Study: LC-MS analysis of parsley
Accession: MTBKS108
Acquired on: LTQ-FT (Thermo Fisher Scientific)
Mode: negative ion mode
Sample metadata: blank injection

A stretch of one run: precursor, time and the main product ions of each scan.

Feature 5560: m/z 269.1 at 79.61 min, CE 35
# Ion m/z|rel. int.
251.1|999
225.0|858
227.1|232
241.1|213
206.9|188
223.1|182
252.7|152
205.3|117
197.1|92
209.3|89
210.8|79
167.1|60
125.1|57
85.1|57
139.2|52
97.0|52
249.1|50
181.1|50
233.3|45
187.8|45
201.1|42
225.7|41
213.2|37
239.2|34
194.8|34
114.1|29

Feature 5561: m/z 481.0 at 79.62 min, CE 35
# Ion m/z|rel. int.
436.5|999
281.1|929
462.3|897
463.3|872
169.1|685
464.3|605
437.4|587
331.1|519
245.0|502
441.1|443
435.4|426
434.5|383
445.1|354
465.4|340
418.7|323
185.1|191
378.9|189
460.8|185
351.1|180
419.4|168
219.3|159
167.3|147
447.0|145
293.3|116
278.3|107
270.3|104
424.3|96
408.9|95
481.2|87
288.3|87
395.0|83
216.1|83
347.3|82
428.5|79
440.2|79
421.2|78

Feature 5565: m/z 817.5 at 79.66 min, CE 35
# Ion m/z|rel. int.
537.4|999
561.3|979
579.3|141
562.3|78
538.4|65
771.2|62
794.3|46
799.7|45
755.6|33
718.7|33
808.8|31
796.6|30
802.5|30
448.1|29

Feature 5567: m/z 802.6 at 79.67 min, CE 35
# Ion m/z|rel. int.
742.6|999
756.4|190
766.1|79
784.4|56
714.5|43
591.4|41
470.1|39
782.0|32
688.2|29
406.2|27
732.3|21
571.3|21
472.0|21
703.4|21
722.8|21
420.6|20

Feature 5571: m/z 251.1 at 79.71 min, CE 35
# Ion m/z|rel. int.
251.2|999
207.2|268
233.1|125
223.1|105
209.2|102
208.1|52
205.4|47
183.0|47
195.5|33
96.8|27
169.0|25
193.0|23
179.0|20
180.1|17
145.2|16
111.2|15
165.1|14
231.0|13
211.2|10
125.3|10
214.6|10
149.0|10
137.2|8

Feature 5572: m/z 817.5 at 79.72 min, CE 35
# Ion m/z|rel. int.
537.3|999
561.4|754
579.6|76
538.5|75
732.8|67
759.1|53
459.4|51
628.6|40
730.2|37
282.9|36
781.5|35
705.3|34
763.6|32
774.0|32
343.4|31
279.4|22
521.1|22
652.5|20

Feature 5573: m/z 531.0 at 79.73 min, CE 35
# Ion m/z|rel. int.
494.2|999
281.0|917
331.0|900
381.1|764
513.3|677
512.5|651
434.3|370
487.4|302
275.1|293
251.0|265
495.4|258
479.4|254
468.2|240
265.3|233
443.4|218
486.3|217
473.1|197
269.2|188
484.3|179
343.6|161
219.1|155
273.2|148
444.2|147
457.5|131
382.0|130
399.8|126
270.2|126
433.4|125
243.1|115
217.2|115
474.9|110
389.3|105
441.0|105
531.1|100
375.2|100
413.6|100

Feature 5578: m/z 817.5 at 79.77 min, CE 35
# Ion m/z|rel. int.
537.3|999
561.3|407
538.2|184
771.1|66
617.9|61
293.0|55
729.1|41
748.7|38
749.8|37
796.8|34
555.6|34
799.9|33
770.3|30
662.9|29
279.8|25
639.5|24
485.3|23
754.4|22
683.3|21

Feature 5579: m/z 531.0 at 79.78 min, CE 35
# Ion m/z|rel. int.
331.2|999
471.2|715
513.2|686
281.1|647
468.7|346
380.8|334
440.5|327
399.5|327
459.5|322
487.2|306
484.1|301
435.3|292
443.2|271
491.2|262
433.9|225
493.7|206
492.8|198
512.3|192
457.1|181
486.3|176
413.2|175
503.0|173
219.0|171
516.5|139
488.6|134
461.8|131
386.3|121
494.5|115
463.1|111
479.3|108
519.0|108
503.8|95
476.3|91
427.4|86
255.2|85
395.2|85

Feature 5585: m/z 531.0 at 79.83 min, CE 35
# Ion m/z|rel. int.
281.0|999
381.1|519
494.2|513
513.5|489
471.4|472
486.3|463
462.7|460
485.3|390
512.1|347
496.3|304
479.4|302
434.2|271
242.0|246
468.9|237
484.2|155
169.0|152
475.3|149
283.2|146
331.0|142
523.8|142
356.2|138
269.0|133
321.6|122
492.4|108
183.2|103
440.3|101
416.8|97
340.4|95
385.3|91
379.1|87
410.1|87
419.1|87
231.0|80
327.2|76
517.4|75
242.9|70

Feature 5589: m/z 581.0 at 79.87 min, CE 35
# Ion m/z|rel. int.
563.4|999
381.0|765
562.2|590
431.0|555
544.3|465
281.1|427
535.2|304
331.1|280
534.3|279
319.0|263
483.7|241
484.4|199
497.2|195
512.1|195
465.9|186
518.9|182
219.1|181
542.3|149
537.2|125
491.4|116
269.1|107
522.7|105
517.3|103
536.1|92
555.3|90
529.6|84
519.6|84
169.0|83
513.1|77
477.3|73
545.5|62
340.3|62
523.8|60
543.2|59
312.3|58
560.9|56

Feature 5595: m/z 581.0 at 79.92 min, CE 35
# Ion m/z|rel. int.
331.0|999
380.9|658
281.1|505
535.1|504
536.6|397
563.4|372
533.9|302
562.0|265
319.0|261
430.8|246
539.4|237
289.4|231
543.0|214
460.1|206
169.1|200
438.3|184
537.4|179
513.2|178
471.0|172
341.4|171
257.2|163
366.1|161
554.4|157
465.0|155
484.3|148
481.4|141
445.3|139
209.0|137
448.2|134
517.8|130
566.9|121
512.2|120
449.3|116
541.0|113
545.4|100
421.3|94

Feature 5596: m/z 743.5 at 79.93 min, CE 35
# Ion m/z|rel. int.
681.1|999
508.4|276
509.5|123
727.2|63
507.3|52
414.8|49
724.9|42
413.3|39
279.4|36
280.6|33
699.4|33
255.3|29
714.1|22
277.3|22
671.7|20

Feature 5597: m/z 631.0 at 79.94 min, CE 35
# Ion m/z|rel. int.
485.3|999
330.9|596
381.2|349
611.2|344
368.9|327
561.9|296
486.2|241
613.4|231
527.1|222
586.9|214
584.2|213
602.4|202
394.2|196
606.9|165
269.2|140
538.2|140
595.5|139
586.2|134
281.1|125
319.4|119
612.4|112
429.2|106
355.3|98
596.6|76
569.5|75
574.8|75
408.5|71
289.3|67
594.6|67
285.4|56
585.2|54
475.6|54
219.3|50
378.2|46
460.7|37
225.1|37

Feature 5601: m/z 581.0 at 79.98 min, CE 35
# Ion m/z|rel. int.
381.1|999
331.2|996
281.0|679
537.2|554
269.0|546
563.3|483
446.2|326
219.1|311
535.4|310
536.3|304
169.1|295
562.4|244
506.9|213
339.5|206
513.1|191
493.9|178
479.0|171
545.5|162
449.7|161
501.5|155
460.2|149
519.4|132
434.4|106
551.9|99
469.3|99
521.6|95
299.9|93
225.4|92
359.2|92
502.4|92
480.4|88
439.6|82
324.3|81
544.4|81
420.1|79
374.9|77

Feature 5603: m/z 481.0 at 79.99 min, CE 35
# Ion m/z|rel. int.
281.0|999
463.3|828
331.1|818
436.5|641
437.4|619
397.4|476
219.1|394
169.0|373
434.7|340
245.1|334
435.4|271
405.3|248
365.2|248
462.4|226
442.2|214
242.4|212
355.1|200
441.1|195
395.2|195
419.2|189
209.1|174
411.9|165
325.1|156
327.4|148
324.3|139
423.3|138
421.3|122
191.1|113
269.4|108
465.1|96
286.3|96
241.8|95
287.4|91
298.3|90
427.4|90
159.2|84

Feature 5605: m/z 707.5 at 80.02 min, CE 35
# Ion m/z|rel. int.
279.3|999
277.3|670
445.4|190
447.4|188
690.3|61
618.6|57
671.2|56
648.9|52
367.1|42
600.1|40
582.8|39
373.3|37
536.8|36
689.0|31
579.1|26
663.4|23

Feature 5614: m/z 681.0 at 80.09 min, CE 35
# Ion m/z|rel. int.
662.5|999
422.9|661
218.8|554
331.1|542
480.9|386
494.0|316
634.9|259
268.9|213
537.3|194
431.1|191
644.2|191
421.3|190
485.5|184
610.4|183
448.3|174
584.5|164
600.3|160
634.1|151
492.6|147
350.0|145
493.4|144
370.0|133
447.3|123
617.5|113
611.1|112
281.1|107
257.1|104
621.7|100
271.7|98
551.7|98
401.3|97
663.3|94
418.3|93
275.3|88
547.1|88
424.7|83

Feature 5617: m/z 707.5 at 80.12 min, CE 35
# Ion m/z|rel. int.
279.2|999
277.3|650
445.2|170
447.3|104
663.4|69
425.3|40
603.1|36
670.0|28
691.2|27
686.8|26
220.9|26
640.8|25
576.3|25
598.1|24

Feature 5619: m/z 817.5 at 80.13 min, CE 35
# Ion m/z|rel. int.
537.4|999
561.3|461
538.2|86
772.6|66
579.2|51
562.2|45
781.6|41
799.6|36
771.1|35
797.9|34
797.1|33
758.4|27
768.7|26
325.3|21

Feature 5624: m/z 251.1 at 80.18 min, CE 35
# Ion m/z|rel. int.
251.2|999
207.2|133
223.1|100
233.2|95
206.2|78
235.1|56
208.9|31
80.0|27
165.1|27
121.2|24
215.0|23
149.2|22
208.1|19
153.1|18
236.1|17
222.0|14
191.1|14
125.0|14
194.3|14
195.3|13
211.0|13
146.7|10
99.0|8

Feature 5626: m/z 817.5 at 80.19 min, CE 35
# Ion m/z|rel. int.
537.4|999
561.4|843
579.5|160
799.1|149
562.5|116
779.1|101
729.7|98
538.5|95
755.3|71
798.1|63
649.4|58
577.4|46
771.7|38
307.5|38
523.1|36
554.7|33
789.3|32
753.2|31
800.5|30
513.4|30
734.0|29
745.5|26
773.9|23
522.3|22

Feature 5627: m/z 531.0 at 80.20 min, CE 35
# Ion m/z|rel. int.
281.1|999
331.0|639
512.2|520
495.3|385
269.1|384
494.7|362
381.2|341
218.8|303
513.3|270
169.1|266
277.1|213
485.1|207
486.1|205
434.4|195
457.4|191
301.0|179
484.2|129
462.1|115
471.4|105
447.5|101
257.2|95
322.1|92
501.5|91
195.1|91
426.4|84
328.8|73
339.1|73
469.8|70
241.3|63
517.3|63
477.5|59
346.9|55
379.0|55
242.1|55
510.3|55
425.1|52

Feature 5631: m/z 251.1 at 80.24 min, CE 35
# Ion m/z|rel. int.
251.1|999
223.0|181
207.3|125
233.2|104
209.2|78
235.2|36
179.0|35
173.6|32
205.1|32
157.0|31
192.2|30
96.9|26
80.9|25
166.3|22
193.0|20
221.2|19
234.2|19
208.3|18
191.1|16
195.2|15
211.1|14
231.1|14
194.2|12
127.0|12
215.3|8

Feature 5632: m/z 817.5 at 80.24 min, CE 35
# Ion m/z|rel. int.
537.3|999
561.4|402
538.5|154
562.3|141
771.2|124
797.0|103
628.8|86
507.9|79
799.5|72
560.8|60
487.3|36
279.9|35
788.9|31
575.1|31
749.0|29
590.5|29
591.6|28
398.2|26
282.8|25
555.7|25
554.9|24
727.5|22
729.0|22
241.2|21
711.4|21

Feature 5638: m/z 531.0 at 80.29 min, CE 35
# Ion m/z|rel. int.
478.0|999
494.3|913
513.1|839
330.8|707
510.9|680
269.1|661
434.3|652
281.1|601
487.3|531
295.5|507
168.9|497
360.5|489
426.2|483
530.7|465
488.1|381
219.1|360
492.3|332
339.2|322
230.9|318
486.3|300
387.1|283
193.3|282
353.2|276
479.5|273
512.4|259
468.0|249
395.0|245
503.2|238
483.3|229
495.4|224
422.3|220
508.8|214
410.4|191
449.5|175
366.9|174
496.4|174

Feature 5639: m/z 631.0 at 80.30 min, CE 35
# Ion m/z|rel. int.
587.4|999
485.3|924
613.2|616
609.0|403
281.2|379
584.1|363
595.1|361
319.1|328
381.7|287
521.5|279
471.3|276
460.3|264
603.1|246
331.1|234
360.3|210
217.1|203
530.3|200
610.7|197
487.3|193
486.3|178
216.2|163
585.7|161
459.3|157
571.0|155
542.3|148
567.0|144
586.4|142
219.2|128
612.1|120
572.7|110
513.4|105
401.4|104
525.1|95
369.2|94
457.5|80
546.9|80

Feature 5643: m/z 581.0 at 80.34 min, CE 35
# Ion m/z|rel. int.
331.2|999
536.8|968
535.3|877
281.0|660
572.5|654
553.3|601
368.2|562
544.1|511
491.1|500
563.7|470
521.4|452
537.5|384
541.2|340
440.3|339
493.6|310
381.0|292
483.5|289
371.5|280
562.4|279
321.4|278
319.0|269
402.1|253
560.9|253
259.2|209
276.8|209
520.1|208
512.2|201
300.5|200
431.2|193
369.4|177
534.2|175
299.3|167
375.6|166
315.2|165
528.3|150
476.6|133

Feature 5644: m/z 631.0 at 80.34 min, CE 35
# Ion m/z|rel. int.
485.4|999
281.0|526
587.2|430
585.2|341
331.1|320
434.3|209
595.2|203
279.4|199
613.4|192
474.2|185
381.1|183
584.6|169
268.9|160
631.0|145
594.4|127
455.0|126
295.2|122
495.4|113
503.1|108
487.4|94
557.2|93
571.4|93
296.2|93
440.2|90
231.1|89
471.5|89
573.7|80
280.2|76
342.3|76
615.6|71
593.6|67
460.7|66
596.4|66
444.6|62
431.3|61
275.3|53

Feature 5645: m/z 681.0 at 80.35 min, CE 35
# Ion m/z|rel. int.
431.2|999
662.6|515
649.9|502
279.5|410
649.2|396
331.0|393
481.3|390
661.2|378
275.3|336
281.0|323
531.1|301
645.5|295
637.8|288
660.0|248
616.5|247
552.4|241
615.2|234
644.1|221
635.3|208
647.9|185
561.0|173
623.4|169
578.9|166
242.2|146
613.3|144
663.7|142
311.1|140
443.3|139
622.7|139
250.5|138
580.1|130
601.4|124
399.3|119
368.9|117
378.9|112
459.0|112

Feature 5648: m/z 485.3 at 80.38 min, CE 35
# Ion m/z|rel. int.
471.3|999
472.4|467
423.5|375
470.4|343
430.4|273
431.4|266
281.1|261
429.7|234
469.6|164
422.4|147
282.2|133
280.2|124
457.4|75
473.4|64
415.3|60
428.5|55
441.2|54
421.4|52
387.2|51
466.9|44
414.2|41
424.3|40
468.4|39
374.3|30
432.2|30
456.2|25
388.3|24
453.3|23
373.2|23
366.6|20

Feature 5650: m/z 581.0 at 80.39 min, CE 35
# Ion m/z|rel. int.
330.9|999
534.6|939
381.0|790
537.4|733
562.8|686
391.7|673
281.0|669
562.1|551
571.8|466
535.3|430
219.1|409
281.7|351
553.3|310
519.4|292
400.5|265
319.0|261
209.2|258
544.2|257
269.2|248
520.1|236
412.2|228
580.6|224
467.4|224
397.2|220
431.1|211
450.3|209
408.2|204
521.4|178
516.1|176
475.2|172
168.6|164
547.0|161
523.1|156
518.3|155
563.6|150
373.2|140

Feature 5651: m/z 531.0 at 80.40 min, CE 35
# Ion m/z|rel. int.
494.2|999
281.0|890
513.6|681
434.3|587
512.4|538
269.1|520
331.0|419
426.4|373
467.0|368
169.0|359
277.0|328
485.4|318
531.1|309
496.7|308
480.2|287
250.3|287
411.2|257
343.3|254
403.3|240
255.1|229
407.1|228
201.9|217
442.3|201
213.2|199
484.7|199
486.7|195
295.5|187
471.2|183
456.6|170
235.3|168
404.1|168
323.4|161
379.3|157
514.3|155
471.8|152
339.4|147

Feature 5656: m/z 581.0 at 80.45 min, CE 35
# Ion m/z|rel. int.
381.2|999
281.0|829
331.1|760
534.6|623
563.6|568
537.6|483
319.1|395
437.2|386
521.5|373
519.3|370
333.2|364
535.2|356
523.2|343
395.3|311
409.6|307
501.5|274
536.8|260
536.2|240
562.4|235
169.0|234
327.2|220
446.8|213
580.9|208
268.7|191
414.4|189
219.0|185
484.3|175
561.2|166
423.1|163
230.1|138
511.4|131
204.0|131
565.2|131
512.0|131
543.4|117
431.0|111

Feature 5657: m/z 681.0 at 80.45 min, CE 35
# Ion m/z|rel. int.
644.5|999
607.0|879
330.9|827
662.3|754
445.3|588
430.9|555
422.4|519
491.6|518
233.3|490
281.1|487
635.3|478
617.2|420
645.4|417
218.9|406
279.0|405
280.3|364
637.2|352
564.4|349
369.2|328
467.1|324
390.7|319
611.0|311
437.9|283
647.7|279
663.5|275
641.2|270
437.2|257
600.3|257
249.3|256
680.7|243
332.2|226
621.5|222
650.7|210
612.6|191
431.8|188
543.2|188

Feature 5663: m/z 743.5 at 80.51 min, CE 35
# Ion m/z|rel. int.
681.0|999
508.4|235
509.4|195
507.2|84
255.3|53
413.4|46
485.2|43
727.3|42
256.3|37
278.3|30
682.2|30
279.1|28

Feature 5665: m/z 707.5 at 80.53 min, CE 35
# Ion m/z|rel. int.
279.2|999
277.3|583
445.3|110
688.1|90
447.4|74
689.5|66
687.0|40
674.9|32
463.0|31
581.2|25
435.4|24
707.8|23
661.1|22
343.8|21
373.4|21
397.2|20

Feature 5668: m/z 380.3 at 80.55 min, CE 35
# Ion m/z|rel. int.
335.4|999
319.3|916
363.3|591
362.4|291
345.4|223
327.3|125
301.2|75
352.2|53
291.4|44
336.3|37
344.7|26
312.3|22
320.2|21
333.3|20

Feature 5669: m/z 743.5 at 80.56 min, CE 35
# Ion m/z|rel. int.
680.9|999
509.3|220
508.3|175
507.6|142
277.2|61
279.3|50
724.9|42
711.8|37
672.1|35
255.3|30
699.5|29
256.2|26
679.1|25
414.3|21
642.0|21
727.7|21
532.3|20

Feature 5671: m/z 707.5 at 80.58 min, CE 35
# Ion m/z|rel. int.
279.3|999
277.3|847
445.3|201
276.7|103
447.3|101
684.0|81
594.8|54
671.2|47
459.6|40
645.5|37
632.9|37
687.0|36
622.8|36
460.3|35
626.2|33
255.6|31
456.2|31
557.2|30
693.2|27
405.1|27
626.9|27
689.8|26
275.3|26
673.9|25
242.0|24
355.0|22
663.8|21
579.2|20
